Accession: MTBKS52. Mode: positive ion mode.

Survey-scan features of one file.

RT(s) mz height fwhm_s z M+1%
248 691.304 4.0e1 4 3 154
249 775.183 3.6e1 3 - -
249 113.965 3.5e1 7 - -
249 1036.965 2.4e1 2 2 64
249 1185.216 4.7e1 3 1 59
249 141.055 3.1e1 2 - -
250 618.062 7.9e1 4 - -
250 610.259 7.2e1 7 - -
250 619.072 6.1e1 4 1 41
250 310.035 2.0e1 4 - -
250 1747.361 6.5e1 3 - -
250 664.065 5.3e1 5 - -
250 445.109 4.5e1 4 - -
250 592.614 3.5e1 4 1 40
251 659.093 2.2e1 5 - -
252 181.050 6.4e1 2 - -
252 375.128 3.7e1 5 - -
252 159.102 6.1e1 6 - -
253 757.212 7.3e1 4 - -
253 130.966 4.1e1 17 - -
253 177.055 3.4e1 4 - -
253 758.203 3.3e1 5 1 46
253 692.360 2.6e1 4 2 62
254 111.019 2.9e1 9 - -
254 655.172 2.3e1 3 - -
254 330.234 4.4e1 2 - -
254 186.957 2.2e1 5 - -
255 612.158 3.3e1 6 - -
255 168.067 2.6e1 3 - -
256 237.188 8.3e1 4 - -
257 618.149 8.9e1 5 1 34
257 600.555 2.2e1 4 - -
257 1784.472 9.1e1 3 - -
257 1189.314 7.8e1 3 1 57
257 1837.390 6.8e1 3 1 66
257 1246.261 2.6e1 4 - -
257 1227.280 2.6e1 2 - -
258 598.569 7.6e1 3 - -
258 1060.503 5.2e1 3 - -
258 536.227 5.1e1 5 - -
258 738.083 2.0e1 4 - -
258 636.240 8.5e1 3 - -
258 435.212 2.7e1 8 - -
258 652.071 2.3e1 4 - -
258 325.038 2.1e1 5 - -
259 787.231 5.6e1 3 - -
259 279.170 4.7e1 3 - -
259 581.151 2.2e1 9 - -
260 666.205 2.7e1 3 - -
260 817.216 3.7e1 3 - -
261 186.957 2.1e1 3 - -
261 799.457 2.4e1 3 - -
262 611.158 7.9e1 22 1 29
262 579.170 4.0e1 5 - -
262 608.956 2.3e1 4 3 122
262 111.020 3.5e1 3 - -
263 197.079 6.4e1 3 - -
263 1566.296 5.1e1 3 - -
263 105.033 5.0e1 3 - -
263 664.067 3.7e1 2 - -
263 518.216 3.3e1 4 - -
263 772.221 2.6e1 6 - -
263 798.114 2.1e1 3 - -
264 525.282 2.8e1 3 - -
264 1382.374 6.1e1 3 - -
265 636.614 2.3e1 3 - -
265 625.764 8.2e1 2 - -
265 801.181 6.8e1 3 1 51
265 624.143 6.5e1 5 - -
265 1249.335 6.0e1 3 - -
265 1573.421 5.9e1 3 - -
265 1574.400 3.9e1 2 - -
265 1273.329 3.7e1 2 - -
265 623.121 3.7e1 3 - -
265 1874.513 2.6e1 2 - -
266 681.133 9.1e1 3 - -
266 786.206 4.1e1 3 - -
266 1433.350 4.1e1 3 - -
266 663.128 3.6e1 5 - -
266 841.125 4.9e1 4 - -
266 559.048 3.6e1 3 - -
267 804.423 4.3e1 5 - -
267 804.760 2.8e1 3 - -
267 186.954 2.0e1 7 - -
268 111.020 2.8e1 4 - -
268 209.079 2.3e1 4 - -
269 130.966 4.5e1 7 - -
269 346.232 2.9e1 3 - -
269 736.735 8.7e1 3 3 108
269 918.358 2.0e1 3 - -
270 496.215 4.8e1 2 - -
270 355.165 2.5e1 4 - -
270 536.225 5.7e1 5 - -
270 403.156 2.9e1 4 - -
270 515.235 2.7e1 2 - -
271 597.167 4.5e1 8 - -
271 201.122 2.0e1 5 - -
272 332.213 7.8e1 3 - -
272 682.126 5.3e1 6 - -
272 565.147 4.0e1 3 - -
272 777.090 2.5e1 5 - -
272 111.018 2.3e1 5 - -
273 113.963 5.4e1 24 - -
273 173.123 2.0e1 3 - -
273 711.172 4.2e1 3 - -
274 756.308 3.0e1 4 - -
274 772.022 2.9e1 3 - -
274 423.121 7.1e1 4 1 26
274 141.962 3.3e1 11 - -
276 577.155 6.2e1 7 - -
276 461.760 4.9e1 3 - -
276 565.157 3.7e1 3 - -
277 130.967 4.2e1 8 - -
277 581.141 5.2e1 2 1 34
278 612.164 2.4e1 3 - -
278 186.958 2.5e1 9 - -
279 193.086 3.0e1 3 - -
279 671.164 2.8e1 4 - -
279 559.161 6.0e1 3 - -
279 1063.368 2.8e1 2 - -
280 137.058 5.3e1 3 - -
280 521.184 3.6e1 4 - -
280 566.263 2.1e1 3 - -
280 609.175 7.9e1 4 1 39
280 779.178 3.7e1 2 - -
280 578.158 3.3e1 8 - -
280 756.183 2.6e1 4 - -
281 789.200 5.6e1 8 - -
282 545.196 7.0e1 2 - -
282 546.107 2.2e1 3 - -
282 589.178 3.4e1 5 - -
283 589.190 3.3e1 3 - -
283 485.108 3.0e1 3 - -
284 128.951 5.1e1 26 - -
284 735.891 2.8e1 4 2 107
284 709.235 2.6e1 3 - -
284 756.313 2.4e1 4 - -
285 735.882 2.9e1 4 - -
285 831.236 5.8e1 3 1 46
285 344.251 4.4e1 3 - -
285 699.065 2.4e1 3 - -
286 626.291 3.8e1 3 1 49
286 141.959 3.7e1 13 - -
286 399.143 2.3e1 3 - -
286 703.995 2.1e1 3 - -
288 285.168 5.2e1 3 - -
288 447.210 2.1e1 2 - -
288 596.169 4.2e1 6 1 39
288 593.221 2.7e1 3 - -
288 186.957 2.5e1 14 - -
289 758.016 8.8e1 2 1 26
290 463.123 2.1e1 4 - -
290 579.150 2.0e1 5 - -
290 855.142 6.4e1 3 - -
291 147.043 7.3e1 3 - -
291 764.190 4.6e1 6 - -
291 815.202 3.3e1 4 - -
291 625.278 2.8e1 6 - -
291 1654.328 2.7e1 2 - -
291 679.079 2.5e1 3 - -
291 177.055 7.6e1 5 - -
291 1601.421 4.7e1 3 - -
291 812.661 2.5e1 3 - -
292 1511.399 8.5e1 2 1 73
292 743.886 4.3e1 4 - -
292 799.170 3.9e1 3 - -
292 1566.340 3.3e1 3 1 89
292 770.676 4.5e1 4 - -
292 649.074 3.1e1 5 - -
292 648.072 2.9e1 5 - -
292 211.132 2.5e1 5 - -
293 1564.349 7.3e1 4 - -
293 1594.331 6.4e1 4 1 113
293 797.661 3.8e1 5 2 113
293 648.083 3.6e1 5 - -
293 1597.323 2.8e1 4 - -
293 624.279 5.6e1 10 - -
293 413.059 3.3e1 3 - -
294 946.293 4.2e1 4 - -
294 729.338 2.2e1 5 - -
294 547.125 2.1e1 3 - -
295 677.164 6.4e1 2 - -
295 626.283 3.9e1 3 - -
295 626.174 2.8e1 4 - -
295 386.134 2.6e1 5 - -
295 441.164 4.6e1 4 - -
296 851.262 6.7e1 2 - -
296 463.116 4.3e1 3 - -
296 207.064 5.9e1 4 - -
296 175.145 4.6e1 3 - -
296 321.055 2.5e1 3 - -
297 717.203 6.4e1 4 - -
297 578.164 4.7e1 5 - -
297 712.238 2.4e1 4 - -
298 401.154 8.9e1 4 - -
298 355.113 7.2e1 4 - -
298 579.166 6.4e1 4 - -
298 182.189 9.0e1 3 - -
298 331.155 6.1e1 3 - -
298 330.171 4.2e1 4 - -
